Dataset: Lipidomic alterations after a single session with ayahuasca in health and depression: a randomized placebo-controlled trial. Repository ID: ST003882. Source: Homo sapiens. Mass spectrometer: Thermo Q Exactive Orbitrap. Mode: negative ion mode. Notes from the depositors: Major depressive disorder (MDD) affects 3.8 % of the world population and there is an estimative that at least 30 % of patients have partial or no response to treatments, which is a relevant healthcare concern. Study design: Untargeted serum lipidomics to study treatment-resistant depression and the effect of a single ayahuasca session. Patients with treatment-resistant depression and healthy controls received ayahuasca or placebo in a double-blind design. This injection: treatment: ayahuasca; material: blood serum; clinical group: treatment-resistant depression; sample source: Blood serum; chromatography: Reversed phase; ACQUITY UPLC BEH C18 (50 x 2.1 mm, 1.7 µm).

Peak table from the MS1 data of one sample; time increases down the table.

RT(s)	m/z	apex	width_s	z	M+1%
35	375.894	2.4e5	24	-	-
35	116.080	7.4e4	12	-	-
36	357.975	1.2e5	10	-	-
36	376.891	1.0e5	15	-	-
37	209.969	4.2e5	12	-	-
38	218.963	7.9e4	36	-	-
39	534.820	9.4e4	15	-	-
39	654.808	8.3e4	23	-	-
39	297.008	7.7e4	11	-	-
40	141.010	1.8e5	18	-	-
40	329.160	8.2e4	7	-	-
40	224.062	3.0e5	5	-	-
40	125.900	1.9e5	20	-	-
40	617.737	1.7e5	5	2	62
40	255.960	1.2e5	17	-	-
40	314.873	9.3e4	15	-	-
40	418.913	7.7e4	7	-	-
41	414.887	2.6e5	9	1	19
41	474.854	1.6e5	16	-	-
42	274.048	2.1e5	4	2	42
42	148.970	1.8e5	7	-	-
42	178.027	1.7e5	4	-	-
42	140.971	1.2e5	20	-	-
42	194.940	1.0e5	13	-	-
42	147.963	9.2e4	8	-	-
42	381.009	9.0e4	5	-	-
43	396.930	2.7e5	10	-	-
43	336.964	1.9e5	9	-	-
43	336.910	1.4e5	9	-	-
43	276.943	1.2e5	8	-	-
43	181.010	7.4e4	3	-	-
43	290.906	2.7e5	2	-	-
43	290.883	1.2e5	2	-	-
43	350.850	1.1e5	2	-	-
44	325.166	4.4e5	5	-	-
44	192.947	2.0e5	4	-	-
45	192.958	4.6e5	5	-	-
45	230.997	3.8e5	4	-	-
45	353.160	3.3e5	4	-	-
45	258.916	3.0e5	4	-	-
45	181.000	2.9e5	5	-	-
45	173.009	2.6e5	4	-	-
45	209.949	2.5e5	3	-	-
45	144.962	2.0e5	3	-	-
45	255.088	1.6e5	4	-	-
45	194.956	1.5e5	4	-	-
45	330.942	1.4e5	4	-	-
45	130.962	1.3e5	3	-	-
45	142.910	1.1e5	14	-	-
45	137.892	1.0e5	3	-	-
45	350.776	9.8e4	3	-	-
45	150.886	4.8e5	4	-	-
45	168.018	4.5e5	4	-	-
45	230.017	4.1e5	4	-	-
45	234.859	4.0e5	4	-	-
45	225.040	3.4e5	4	-	-
45	236.953	2.9e5	5	-	-
45	241.035	2.8e5	4	-	-
45	259.119	2.7e5	4	-	-
45	129.019	2.7e5	6	-	-
45	173.082	2.6e5	6	-	-
45	210.842	2.4e5	4	-	-
45	668.954	2.4e5	3	2	49
45	156.916	2.3e5	4	-	-
45	191.020	2.3e5	3	-	-
45	162.903	2.3e5	4	-	-
45	182.930	2.2e5	3	-	-
45	236.856	2.1e5	4	-	-
45	171.832	2.1e5	4	-	-
45	161.046	2.0e5	5	-	-
45	212.839	1.7e5	3	-	-
45	273.098	1.7e5	3	-	-
45	200.002	1.4e5	3	-	-
45	183.016	1.4e5	4	-	-
45	258.135	1.4e5	3	-	-
45	212.877	1.3e5	3	-	-
45	174.041	1.3e5	3	-	-
45	162.839	1.3e5	3	-	-
45	470.687	1.2e5	4	-	-
45	323.021	1.2e5	4	-	-
45	442.677	1.1e5	4	-	-
45	560.590	1.1e5	4	-	-
45	287.114	1.1e5	5	-	-
45	214.874	1.0e5	3	-	-
45	385.169	1.0e5	4	-	-
45	312.908	1.0e5	3	-	-
45	315.181	9.9e4	14	-	-
46	169.834	5.0e5	5	-	-
46	165.019	4.7e5	5	-	-
46	270.798	4.5e5	5	-	-
46	282.971	4.4e5	6	-	-
46	212.002	4.0e5	5	-	-
46	245.103	4.0e5	4	-	-
46	167.837	4.0e5	5	-	-
46	135.895	3.7e5	4	-	-
46	189.041	3.6e5	4	-	-
46	136.863	3.5e5	5	-	-
46	173.045	3.2e5	5	-	-
46	227.092	3.2e5	4	-	-
46	147.030	3.1e5	5	-	-
